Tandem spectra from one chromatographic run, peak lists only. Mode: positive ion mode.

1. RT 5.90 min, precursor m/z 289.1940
275.2020 | 100
139.0408 | 64
249.0507 | 43
251.0486 | 35
159.0763 | 32
117.0715 | 32
149.0576 | 30
272.1636 | 27
183.0793 | 25
207.0639 | 25
121.1017 | 25
79.0543 | 24
215.1347 | 24
119.0813 | 24
133.1010 | 23
187.1072 | 23
147.1149 | 21
69.0720 | 21
157.1061 | 19
193.0863 | 19
257.1864 | 19
159.0868 | 19

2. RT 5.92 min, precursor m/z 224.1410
165.0551 | 100
93.0707 | 39
121.0660 | 37
166.0577 | 16
101.9493 | 15
79.0541 | 9
100.1128 | 9
119.0483 | 5
58.0661 | 5
91.0541 | 4
137.9669 | 3
60.0802 | 3
138.9705 | 3
105.0349 | 3
142.9764 | 2
98.9622 | 2
182.9590 | 2
97.9706 | 2
143.1253 | 2
77.0375 | 2
83.0893 | 2
94.0746 | 2

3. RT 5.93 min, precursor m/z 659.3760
283.1499 | 100
207.0993 | 45
359.2017 | 27
597.3252 | 18
269.1367 | 12
239.1253 | 11
537.1217 | 10
315.1799 | 10
284.1549 | 9
569.0984 | 8
329.1962 | 8
377.0444 | 7
598.3220 | 7
345.1871 | 7
435.3256 | 5
208.1011 | 5
659.3750 | 5
411.0797 | 5
105.0348 | 5
419.3242 | 5
360.2094 | 4
229.1622 | 4

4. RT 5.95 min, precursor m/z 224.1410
165.0550 | 100
93.0703 | 31
121.0656 | 27
101.9496 | 20
166.0614 | 11
79.0542 | 9
100.1132 | 7
119.0496 | 5
58.0646 | 5
99.9728 | 3
122.0692 | 3
91.0560 | 2
182.9612 | 2
60.0779 | 2
95.0523 | 2
137.9682 | 1
94.0731 | 1
141.9339 | 1
165.0894 | 1
143.1219 | 1
120.0530 | 1
97.9679 | 1

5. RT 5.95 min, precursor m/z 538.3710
520.3406 | 100
184.0743 | 32
521.3426 | 27
104.1080 | 20
522.3446 | 11
502.3253 | 9
503.3364 | 4
209.1368 | 3
212.1540 | 3
449.2459 | 3
133.1021 | 3
419.3229 | 2
119.0897 | 2
403.1836 | 2
431.0559 | 2
481.1738 | 2
519.3389 | 2
437.3347 | 2
83.0841 | 2
121.0999 | 2
464.2730 | 2
531.3474 | 2

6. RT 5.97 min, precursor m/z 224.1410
165.0550 | 100
93.0698 | 37
121.0652 | 33
101.9510 | 24
166.0583 | 11
79.0547 | 10
100.1130 | 8
119.0490 | 6
58.0655 | 5
91.0559 | 4
143.1176 | 4
60.0812 | 3
94.0716 | 3
182.9595 | 3
97.9671 | 3
120.0553 | 2
142.9817 | 2
137.9635 | 2
143.9596 | 2
99.9692 | 2
122.0674 | 2
101.1163 | 2

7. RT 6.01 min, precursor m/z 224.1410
165.0551 | 100
93.0700 | 39
121.0653 | 33
101.9507 | 13
79.0544 | 8
166.0589 | 7
100.1118 | 5
119.0508 | 5
58.0643 | 4
122.0671 | 4
91.0550 | 4
182.9666 | 3
99.9680 | 3
60.0784 | 2
138.9702 | 2
79.0605 | 2
77.0387 | 2
143.1182 | 2
209.1468 | 2
139.9746 | 1
103.0540 | 1
97.9698 | 1

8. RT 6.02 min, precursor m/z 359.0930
344.0516 | 100
328.0569 | 77
345.0524 | 30
329.0666 | 14
343.0462 | 12
236.8602 | 8
315.0491 | 8
325.6609 | 5
236.8491 | 5

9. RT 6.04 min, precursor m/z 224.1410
165.0562 | 100
121.0651 | 26
93.0702 | 24
101.9497 | 13
166.0572 | 10
100.1128 | 7
79.0539 | 5
60.0803 | 3
91.0546 | 3
141.9339 | 3
94.0762 | 2
119.0496 | 2
142.9801 | 2
137.9676 | 2
69.0703 | 2
120.0547 | 2
99.9685 | 2
143.1222 | 2
125.0969 | 2
167.0600 | 2
165.0954 | 1
77.0382 | 1

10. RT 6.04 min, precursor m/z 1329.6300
625.1589 | 100
727.4144 | 66
728.4236 | 24
626.1683 | 21
626.1468 | 10
131.0514 | 9
419.3304 | 7
627.1601 | 6
201.1273 | 6
659.1352 | 5
1327.6472 | 5
703.8868 | 5
729.4219 | 5

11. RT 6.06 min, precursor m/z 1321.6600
555.3830 | 100
537.3710 | 92
419.3284 | 77
131.0490 | 47
339.0945 | 45
556.3907 | 33
201.1274 | 30
437.3402 | 30
731.4161 | 29
479.3512 | 27
163.0610 | 26
211.1493 | 26
585.3983 | 24
538.3738 | 24
309.1208 | 24
279.1105 | 22
420.3369 | 20
309.0781 | 20
401.3151 | 20
627.3991 | 19
567.3781 | 17
147.0651 | 16

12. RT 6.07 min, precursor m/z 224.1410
165.0545 | 100
93.0700 | 29
101.9514 | 21
121.0660 | 21
166.0590 | 11
79.0557 | 8
100.1123 | 5
182.9639 | 4
99.9689 | 3
91.0541 | 3
94.0740 | 3
77.0363 | 3
120.0551 | 3
58.0652 | 3
60.0794 | 3
119.0521 | 2
143.1188 | 2
142.9753 | 2
97.9672 | 2
174.0840 | 2
122.0654 | 2
83.0498 | 2

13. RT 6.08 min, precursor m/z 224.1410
165.0551 | 100
93.0706 | 30
121.0663 | 23
101.9503 | 20
166.0576 | 11
100.1127 | 10
79.0542 | 8
122.0677 | 4
119.0484 | 4
58.0641 | 3
94.0728 | 3
143.1129 | 2
99.9675 | 2
91.0531 | 2
138.9701 | 2
141.9358 | 2
142.9747 | 2
182.9594 | 2
79.0752 | 2
143.1222 | 1
169.0061 | 1
165.0825 | 1

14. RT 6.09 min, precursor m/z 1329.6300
625.1542 | 100
728.4114 | 43
727.4169 | 42
626.1692 | 37
535.3702 | 27
874.4577 | 18
437.3391 | 15
1168.8500 | 13
729.4479 | 12
554.3211 | 11
759.4265 | 11
397.0052 | 11
405.3208 | 11
893.9489 | 10
109.1037 | 10
1083.6007 | 9
1284.4358 | 9
796.2495 | 9
626.1415 | 9
893.4645 | 9
1118.3512 | 9
1121.4312 | 9

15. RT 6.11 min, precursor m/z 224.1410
165.0553 | 100
93.0705 | 29
121.0661 | 28
101.9508 | 21
166.0587 | 13
79.0541 | 9
100.1114 | 8
119.0491 | 4
143.1181 | 4
141.9390 | 2
94.0724 | 2
182.9635 | 2
99.9685 | 2
122.0713 | 2
60.0808 | 2
141.0756 | 2
173.1399 | 2
142.9754 | 2
80.0605 | 1
138.9721 | 1
176.1227 | 1
165.0888 | 1

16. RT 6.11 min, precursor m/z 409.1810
310.2722 | 100
203.1830 | 93
159.1205 | 86
289.1046 | 78
89.0585 | 72
288.1412 | 62
241.1893 | 59
265.1550 | 56
321.2208 | 51
225.1668 | 47
378.1343 | 47
205.1151 | 44
371.1578 | 44
373.2515 | 42
369.1552 | 41
288.0400 | 39
69.0318 | 38
269.1831 | 37
292.1044 | 37
131.0847 | 36
328.2411 | 36
243.1790 | 33

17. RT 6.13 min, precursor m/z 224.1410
165.0552 | 100
93.0701 | 36
121.0656 | 29
101.9514 | 18
79.0539 | 6
100.1135 | 6
119.0483 | 6
166.0587 | 5
138.9707 | 4
60.0801 | 3
98.9641 | 3
122.0681 | 2
91.0538 | 2
182.9593 | 2
99.9680 | 2
141.9367 | 2
142.9775 | 2
143.1223 | 2
142.9306 | 2
58.0652 | 1
171.1151 | 1
137.9646 | 1

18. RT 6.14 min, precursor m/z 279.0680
201.0464 | 100
156.8882 | 37
195.9325 | 36
119.0484 | 21
133.1060 | 21
161.1373 | 19
219.1897 | 16
237.9922 | 15
153.1277 | 14
135.0823 | 13
167.0710 | 13
156.9081 | 13
200.2046 | 13
219.0596 | 12
165.1086 | 12
118.0664 | 12
207.0924 | 12
177.9229 | 11
167.0302 | 11
191.1461 | 11
251.2420 | 11
213.1328 | 11

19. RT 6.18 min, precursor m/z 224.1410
165.0553 | 100
121.0655 | 35
93.0698 | 28
101.9510 | 17
79.0547 | 10
166.0586 | 9
100.1133 | 5
94.0714 | 4
91.0564 | 4
119.0500 | 3
182.9584 | 3
60.0800 | 3
141.9390 | 2
143.1183 | 2
80.0598 | 2
142.9781 | 2
165.0345 | 2
99.9713 | 2
58.0668 | 2
138.9674 | 2
98.9575 | 1
97.9703 | 1

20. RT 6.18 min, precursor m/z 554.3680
131.0475 | 100
184.0690 | 27
132.0560 | 22
520.3429 | 21
424.2172 | 21
104.1052 | 19
245.1568 | 13
398.1834 | 12
81.0714 | 11
536.3989 | 10
159.0959 | 9
409.7227 | 9
407.3340 | 9
521.3413 | 8
137.0956 | 8
195.1215 | 8
536.3312 | 8
250.1056 | 8
399.2462 | 8
88.0497 | 7
424.1971 | 7
180.1055 | 7

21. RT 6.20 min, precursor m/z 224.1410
165.0558 | 100
93.0702 | 35
121.0655 | 34
101.9505 | 17
79.0553 | 9
166.0568 | 7
142.9769 | 5
100.1134 | 4
91.0557 | 4
182.9615 | 4
60.0793 | 4
119.0499 | 3
58.0637 | 3
94.0733 | 3
141.9346 | 2
143.1194 | 2
120.0538 | 2
97.9709 | 2
138.9702 | 2
82.9769 | 2
58.0710 | 2
167.0571 | 1

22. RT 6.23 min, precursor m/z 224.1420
165.0549 | 100
93.0704 | 30
121.0645 | 27
101.9502 | 21
166.0599 | 9
79.0554 | 6
100.1133 | 5
119.0491 | 4
60.0825 | 3
91.0538 | 3
138.9729 | 2
143.1155 | 2
142.9790 | 2
122.0676 | 2
137.9664 | 2
167.0571 | 2
94.0738 | 2
184.0977 | 1
58.0652 | 1
141.9591 | 1
84.0897 | 1
165.0885 | 1

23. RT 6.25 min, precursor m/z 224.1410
165.0551 | 100
93.0698 | 29
121.0654 | 26
166.0592 | 15
101.9512 | 12
100.1112 | 5
91.0544 | 5
79.0558 | 5
119.0493 | 4
122.0676 | 4
207.0314 | 3
165.0323 | 2
138.9730 | 2
60.0827 | 2
137.9654 | 2
94.0715 | 2
182.9636 | 2
94.0805 | 2
58.0636 | 1
99.9697 | 1
102.9271 | 1
180.1726 | 1

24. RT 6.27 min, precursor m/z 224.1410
165.0549 | 100
93.0703 | 40
121.0650 | 30
101.9500 | 18
166.0587 | 11
79.0547 | 8
137.9632 | 6
60.0807 | 5
100.1121 | 4
119.0484 | 4
58.0652 | 4
143.1170 | 4
142.9782 | 4
94.0752 | 3
77.0391 | 3
123.0768 | 2
91.0544 | 2
122.0671 | 2
102.9282 | 2
179.1259 | 2
99.9707 | 1
130.1263 | 1

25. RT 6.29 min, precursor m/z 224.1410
165.0557 | 100
93.0703 | 36
121.0657 | 28
101.9500 | 13
166.0567 | 13
79.0551 | 9
119.0504 | 6
166.0656 | 5
100.1111 | 4
99.9692 | 4
143.1179 | 3
60.0808 | 3
142.9804 | 3
58.0654 | 3
182.9610 | 2
167.0591 | 2
77.0375 | 2
137.9626 | 2
91.0551 | 2
165.0916 | 2
196.1145 | 1
121.1082 | 1

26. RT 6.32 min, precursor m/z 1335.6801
435.3276 | 100
601.3870 | 52
553.3976 | 33
471.3456 | 29
436.3284 | 28
453.3633 | 28
583.3715 | 26
619.4045 | 22
295.1011 | 22
1253.8091 | 20
167.8686 | 20
1206.4950 | 18
418.3215 | 17
475.3673 | 16
274.0895 | 16
1275.5223 | 16
191.1704 | 16
909.4512 | 15
882.5289 | 15
584.3901 | 15
777.4538 | 15
453.3318 | 14

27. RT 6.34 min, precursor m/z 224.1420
165.0558 | 100
93.0709 | 43
121.0658 | 35
101.9499 | 18
79.0546 | 13
166.0586 | 8
100.1144 | 6
60.0796 | 6
119.0485 | 4
58.0649 | 4
137.9632 | 4
182.9620 | 3
91.0539 | 3
99.9721 | 3
122.0684 | 3
94.0713 | 3
141.9346 | 3
77.0375 | 3
109.1043 | 2
167.0773 | 2
142.9767 | 2
165.0942 | 2

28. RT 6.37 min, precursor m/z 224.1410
165.0552 | 100
93.0704 | 35
121.0654 | 27
101.9507 | 23
166.0585 | 10
79.0538 | 6
100.1113 | 5
119.0498 | 5
91.0538 | 4
122.0683 | 4
58.0650 | 3
99.9688 | 3
147.0486 | 3
60.0803 | 2
142.9796 | 2
137.9664 | 2
119.9673 | 2
77.0357 | 2
141.9358 | 2
138.9740 | 2
182.9604 | 1
180.1723 | 1

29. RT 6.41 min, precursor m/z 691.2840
283.1511 | 100
184.0738 | 75
676.4209 | 64
195.0878 | 30
185.0736 | 25
677.4271 | 23
296.3027 | 22

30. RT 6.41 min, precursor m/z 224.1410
165.0548 | 100
121.0649 | 32
101.9506 | 29
93.0699 | 26
79.0547 | 12
166.0584 | 9
119.0498 | 6
91.0549 | 5
122.0650 | 4
141.9364 | 3
100.1134 | 3
58.0650 | 3
99.9672 | 3
137.9655 | 3
94.0755 | 2
60.0821 | 2
80.0570 | 2
182.9592 | 2
142.9750 | 2
138.9666 | 2
167.0617 | 1
119.9605 | 1

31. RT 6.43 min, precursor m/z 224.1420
165.0551 | 100
121.0661 | 34
93.0697 | 33
101.9509 | 18
166.0577 | 13
79.0544 | 8
91.0564 | 4
122.0719 | 4
186.1852 | 4
100.1115 | 4
58.0649 | 3
60.0805 | 3
99.9705 | 3
83.0872 | 2
182.9614 | 2
141.9363 | 2
119.0496 | 2
142.9799 | 2
165.0851 | 2
167.0527 | 1
143.9604 | 1
120.0558 | 1

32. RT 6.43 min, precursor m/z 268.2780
95.0876 | 100
211.2070 | 62
239.2032 | 44
147.0475 | 44
208.1139 | 41
227.0755 | 40
251.1951 | 37
119.0474 | 36
165.1278 | 36
228.2331 | 36
159.1170 | 35
183.1744 | 33
250.0943 | 31
189.9847 | 31
81.0693 | 27
93.0677 | 27
109.1038 | 25
173.1388 | 25
233.1346 | 24
97.1037 | 24
251.2072 | 23
69.0702 | 22

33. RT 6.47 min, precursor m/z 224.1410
165.0547 | 100
121.0657 | 33
93.0701 | 31
101.9501 | 16
166.0587 | 15
79.0548 | 9
100.1136 | 6
91.0544 | 5
119.0492 | 4
99.9676 | 3
60.0808 | 3
122.0679 | 3
182.9619 | 2
94.0732 | 2
142.9752 | 2
179.1253 | 2
143.9588 | 2
143.0862 | 2
141.9375 | 2
58.0680 | 2
137.9653 | 1
138.9706 | 1

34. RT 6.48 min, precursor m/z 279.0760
195.9279 | 100
197.9268 | 75
240.1086 | 66
201.0470 | 65
171.0561 | 57
200.1995 | 42
199.0923 | 37
123.1181 | 36
231.1048 | 34
261.2256 | 31
156.8856 | 30
177.9184 | 29
107.0821 | 29
104.1131 | 28
165.0848 | 27
207.0900 | 27
156.9008 | 27
154.9087 | 26
164.9001 | 24
265.1798 | 23
119.0869 | 22
135.1097 | 21

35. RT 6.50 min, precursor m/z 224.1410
165.0556 | 100
121.0650 | 32
93.0706 | 27
101.9502 | 15
166.0591 | 8
79.0545 | 7
119.0493 | 6
58.0652 | 5
60.0800 | 5
91.0534 | 4
122.0676 | 3
182.9619 | 3
95.0839 | 2
142.9822 | 2
100.1134 | 2
143.9592 | 1
141.9384 | 1
99.9674 | 1
94.0734 | 1
143.1202 | 1
167.0683 | 1
137.9639 | 1

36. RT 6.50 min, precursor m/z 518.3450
184.0739 | 100
245.1393 | 25
259.2012 | 20
333.2424 | 15
259.2134 | 14
171.1030 | 14
227.1281 | 9
241.1998 | 8
161.1328 | 8
503.3418 | 7
125.0964 | 6
334.2481 | 5
185.0788 | 4
335.2590 | 4
121.0995 | 3
429.2950 | 3
277.2130 | 3
241.1884 | 3
231.2122 | 3
275.2007 | 3
147.1140 | 2
227.1413 | 2

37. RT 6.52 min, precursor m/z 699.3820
699.3561 | 100
699.4382 | 2

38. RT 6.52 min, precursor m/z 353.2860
261.2215 | 100
262.2263 | 21
243.2119 | 20
135.1174 | 13
149.1332 | 12
173.1332 | 11
123.1178 | 10
163.1490 | 10
187.1492 | 9
109.1019 | 9
95.0863 | 9
121.1021 | 9
81.0706 | 8
335.2576 | 8
159.1177 | 7
145.1024 | 7
161.1325 | 7
107.0867 | 6
133.1019 | 6
137.1327 | 5
147.1180 | 5
131.0864 | 4

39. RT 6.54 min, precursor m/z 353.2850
261.2221 | 100
262.2247 | 30
243.2109 | 26
173.1307 | 17
81.0680 | 15
163.1516 | 14
135.1173 | 14
149.1357 | 12
123.1163 | 11
187.1480 | 10
121.1003 | 10
335.2614 | 9
177.1651 | 9
109.1017 | 8
95.0841 | 8
159.1190 | 8
137.1340 | 8
244.2164 | 8
147.1169 | 8
67.0531 | 7
103.0766 | 7
164.1515 | 6

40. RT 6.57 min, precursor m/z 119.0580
77.0386 | 100
91.0546 | 62
92.0516 | 33
58.0659 | 24
103.0470 | 21
82.0529 | 10
59.0719 | 6
83.0490 | 6
92.0620 | 5

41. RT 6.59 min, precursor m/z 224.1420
165.0549 | 100
93.0705 | 29
121.0641 | 29
101.9511 | 20
166.0585 | 11
79.0536 | 9
137.9663 | 6
100.1123 | 6
58.0651 | 5
94.0759 | 4
91.0557 | 3
122.0670 | 3
143.1201 | 2
119.0499 | 2
103.0564 | 2
142.9769 | 2
60.0802 | 2
165.0271 | 2
179.1256 | 2
141.9358 | 1
182.9598 | 1
99.9682 | 1

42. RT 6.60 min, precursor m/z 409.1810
205.1643 | 100
241.0833 | 96
145.0999 | 93
125.0772 | 91
249.1604 | 91
201.1653 | 84
380.3382 | 80
81.0726 | 79
184.1221 | 78
215.0243 | 68
293.2159 | 68
373.1375 | 68
197.1256 | 66
292.0361 | 62
319.2491 | 62
146.1043 | 61
253.9669 | 61
358.9749 | 55
297.1133 | 54
330.1840 | 54
277.2035 | 52
362.1979 | 50

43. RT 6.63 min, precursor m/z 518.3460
184.0739 | 100
104.1076 | 62
500.3135 | 22
501.3141 | 7
185.0760 | 6
105.1107 | 3
258.1109 | 3
335.2571 | 2
86.0959 | 2
502.3242 | 1
441.2375 | 1

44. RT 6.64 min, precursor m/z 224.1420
165.0550 | 100
93.0703 | 40
121.0653 | 37
101.9510 | 26
166.0587 | 10
79.0539 | 9
60.0815 | 5
119.0523 | 5
58.0642 | 5
182.9612 | 4
122.0665 | 3
142.9789 | 3
91.0546 | 3
137.9670 | 3
141.9349 | 3
138.9701 | 3
100.1123 | 3
77.0378 | 2
94.0720 | 2
143.9580 | 2
99.9697 | 2
143.1165 | 2

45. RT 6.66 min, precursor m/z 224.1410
165.0555 | 100
93.0704 | 43
121.0651 | 36
101.9494 | 18
79.0552 | 9
166.0584 | 8
100.1130 | 6
119.0492 | 4
99.9710 | 3
58.0657 | 3
182.9610 | 3
142.9754 | 3
60.0805 | 3
95.0851 | 3
137.9640 | 2
120.0553 | 2
94.0731 | 2
138.9698 | 2
141.9364 | 2
103.0542 | 2
147.0220 | 2
122.0618 | 2

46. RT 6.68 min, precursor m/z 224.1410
165.0547 | 100
93.0706 | 31
121.0654 | 26
101.9498 | 17
166.0613 | 8
79.0545 | 4
100.1145 | 4
94.0754 | 3
182.9647 | 3
119.0526 | 3
91.0560 | 3
58.0628 | 3
137.9666 | 2
180.1741 | 2
138.9715 | 2
142.9778 | 2
83.0834 | 1
122.0732 | 1
143.1175 | 1
141.9390 | 1
152.0430 | 1
99.9713 | 1

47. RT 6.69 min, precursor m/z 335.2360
252.8860 | 100
317.2299 | 83
161.1347 | 76
278.1659 | 72
208.0685 | 68
162.0941 | 64
277.1868 | 57
95.0825 | 55
192.0686 | 50
109.1095 | 49
303.1534 | 48
227.0602 | 47
149.1318 | 42
295.8767 | 41
187.0545 | 37
207.1360 | 34
135.1118 | 33
249.1858 | 33
261.0876 | 32
150.0659 | 31
95.0896 | 31
91.0548 | 30

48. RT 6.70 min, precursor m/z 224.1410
165.0548 | 100
121.0668 | 34
93.0702 | 28
101.9503 | 21
79.0536 | 12
166.0574 | 9
100.1127 | 4
142.9763 | 4
58.0624 | 3
99.9707 | 3
94.0724 | 3
167.0611 | 3
91.0534 | 3
122.0665 | 2
60.0805 | 2
137.9608 | 2
77.0391 | 2
138.9709 | 2
119.0474 | 2
182.9668 | 1
165.0925 | 1
119.0557 | 1

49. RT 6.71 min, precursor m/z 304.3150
212.2383 | 100
91.0551 | 51
213.2392 | 13
139.0379 | 11
92.0571 | 6
175.0554 | 6
58.0676 | 5
214.2439 | 5
105.0662 | 5
212.2046 | 5
165.0598 | 4

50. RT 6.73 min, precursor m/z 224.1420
165.0560 | 100
93.0705 | 37
121.0650 | 34
101.9514 | 20
166.0579 | 11
79.0541 | 10
119.0481 | 5
91.0542 | 5
122.0676 | 4
142.9730 | 4
58.0661 | 4
94.0751 | 3
137.9641 | 3
99.9700 | 3
141.9359 | 3
138.9697 | 3
167.0590 | 3
60.0798 | 2
179.1239 | 2
95.0861 | 2
143.9574 | 1
137.0553 | 1

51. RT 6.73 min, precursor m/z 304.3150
212.2365 | 100
91.0553 | 42
213.2385 | 14
92.0599 | 6
184.8859 | 4
139.0416 | 4
139.0659 | 4

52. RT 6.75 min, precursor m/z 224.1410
165.0550 | 100
93.0710 | 35
121.0664 | 28
101.9497 | 18
166.0595 | 10
79.0539 | 8
100.1143 | 5
119.0499 | 5
91.0534 | 4
60.0811 | 4
122.0670 | 3
94.0736 | 2
141.9338 | 2
142.9774 | 2
58.0662 | 2
103.0545 | 2
137.9633 | 2
165.0785 | 2
99.9715 | 1
125.0699 | 1
208.0377 | 1
149.1409 | 1

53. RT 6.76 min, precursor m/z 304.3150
212.2378 | 100
91.0543 | 39
213.2420 | 19
139.0410 | 12
92.0596 | 8
164.9298 | 4

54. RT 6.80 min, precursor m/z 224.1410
165.0547 | 100
93.0697 | 34
121.0655 | 29
101.9503 | 20
166.0593 | 9
79.0541 | 5
60.0789 | 4
119.0524 | 4
91.0558 | 4
138.9736 | 3
100.1095 | 3
137.9672 | 2
99.9719 | 2
120.0518 | 2
58.0661 | 2
83.0842 | 2
77.0342 | 2
122.0656 | 2
88.9745 | 1
141.9388 | 1
147.0443 | 1
103.0537 | 1

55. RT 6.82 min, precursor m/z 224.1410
165.0545 | 100
93.0707 | 29
121.0658 | 28
101.9497 | 13
79.0553 | 10
166.0563 | 9
182.9614 | 5
143.1224 | 4
143.9598 | 3
60.0799 | 3
167.0591 | 3
100.1140 | 3
122.0632 | 2
94.0750 | 2
122.0707 | 2
137.9638 | 2
142.9782 | 2
91.0542 | 2
138.9721 | 2
119.0486 | 2
189.0562 | 2
125.0664 | 1

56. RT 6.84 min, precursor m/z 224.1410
165.0545 | 100
121.0643 | 42
93.0708 | 39
101.9498 | 25
166.0580 | 12
79.0537 | 7
119.0516 | 6
143.1172 | 5
95.0857 | 4
60.0810 | 4
91.0558 | 3
94.0740 | 3
100.1107 | 3
58.0664 | 3
100.1181 | 2
122.0718 | 2
141.9348 | 2
139.0524 | 2
182.9523 | 2
83.0845 | 2
121.1034 | 2
81.0692 | 2

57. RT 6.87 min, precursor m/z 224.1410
165.0558 | 100
121.0655 | 35
93.0701 | 33
101.9509 | 14
166.0588 | 10
79.0538 | 8
122.0677 | 6
60.0823 | 5
58.0646 | 4
100.1133 | 4
141.9341 | 3
145.0689 | 2
119.0524 | 2
137.9666 | 2
94.0742 | 2
83.0850 | 2
101.1165 | 2
142.9755 | 2
182.9672 | 1
107.0490 | 1
80.0586 | 1
126.0759 | 1

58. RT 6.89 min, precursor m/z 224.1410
165.0554 | 100
121.0654 | 30
93.0710 | 29
101.9502 | 16
166.0582 | 12
79.0541 | 9
119.0507 | 6
60.0806 | 5
58.0669 | 5
91.0562 | 4
142.9767 | 4
100.1131 | 4
182.9652 | 3
77.0385 | 3
99.9679 | 3
94.0736 | 3
137.9649 | 2
103.0565 | 2
95.0851 | 2
138.9648 | 1
100.1055 | 1
141.9326 | 1

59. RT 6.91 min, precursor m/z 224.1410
165.0550 | 100
93.0707 | 38
121.0648 | 30
101.9503 | 18
166.0593 | 9
79.0557 | 6
122.0693 | 4
141.9353 | 4
60.0806 | 4
119.0499 | 3
100.1130 | 3
137.9635 | 3
91.0559 | 3
99.9691 | 3
94.0726 | 2
58.0651 | 2
142.9762 | 2
77.0399 | 2
138.9762 | 2
182.9636 | 1
83.0866 | 1
145.0991 | 1

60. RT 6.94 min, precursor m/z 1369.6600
625.1572 | 100
769.4614 | 54
768.4449 | 33
767.4459 | 22
1366.3842 | 21
1316.5228 | 20
625.1918 | 19
513.0008 | 18
1059.4744 | 17
556.1729 | 16
768.4666 | 16
906.4252 | 16
1166.0139 | 15
1173.2504 | 15
865.5170 | 14
224.1342 | 13
884.5648 | 13
899.3727 | 13
1131.5225 | 13
1003.5553 | 13
436.3334 | 13
1175.7981 | 13

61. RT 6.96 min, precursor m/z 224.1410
165.0549 | 100
121.0646 | 30
93.0708 | 29
101.9507 | 12
166.0588 | 8
207.0319 | 8
79.0543 | 6
182.9591 | 5
119.0472 | 4
141.9350 | 3
94.0743 | 3
100.1119 | 3
122.0698 | 3
60.0818 | 3
208.0443 | 2
120.0570 | 2
208.0285 | 2
102.9256 | 1
167.0619 | 1
83.0869 | 1
99.9694 | 1
137.0246 | 1

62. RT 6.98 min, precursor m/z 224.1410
165.0550 | 100
93.0697 | 31
121.0656 | 28
101.9496 | 20
166.0589 | 7
100.1107 | 5
79.0549 | 4
137.9640 | 4
142.9748 | 3
60.0800 | 2
208.0341 | 2
58.0653 | 2
119.0488 | 2
147.0425 | 2
96.9373 | 2
167.0609 | 2
99.9700 | 2
97.1069 | 2
91.0558 | 1
138.9711 | 1
144.9611 | 1
109.1011 | 1

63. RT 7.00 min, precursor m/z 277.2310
135.1173 | 100
121.1021 | 78
107.0862 | 54
149.1331 | 48
93.0699 | 39
95.0860 | 26
81.0704 | 20
147.1157 | 18
163.1490 | 17
109.1021 | 16
79.0547 | 16
133.1025 | 16
136.1199 | 15
259.2065 | 14
195.9322 | 12
119.0851 | 12
150.1338 | 12
173.1335 | 12
235.1712 | 11
123.1176 | 10
67.0545 | 10
175.1471 | 8

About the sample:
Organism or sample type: Camellia sinensis
Material: green tea
Title: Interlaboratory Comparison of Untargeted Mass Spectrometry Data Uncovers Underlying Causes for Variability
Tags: natural products, green tea, comparison
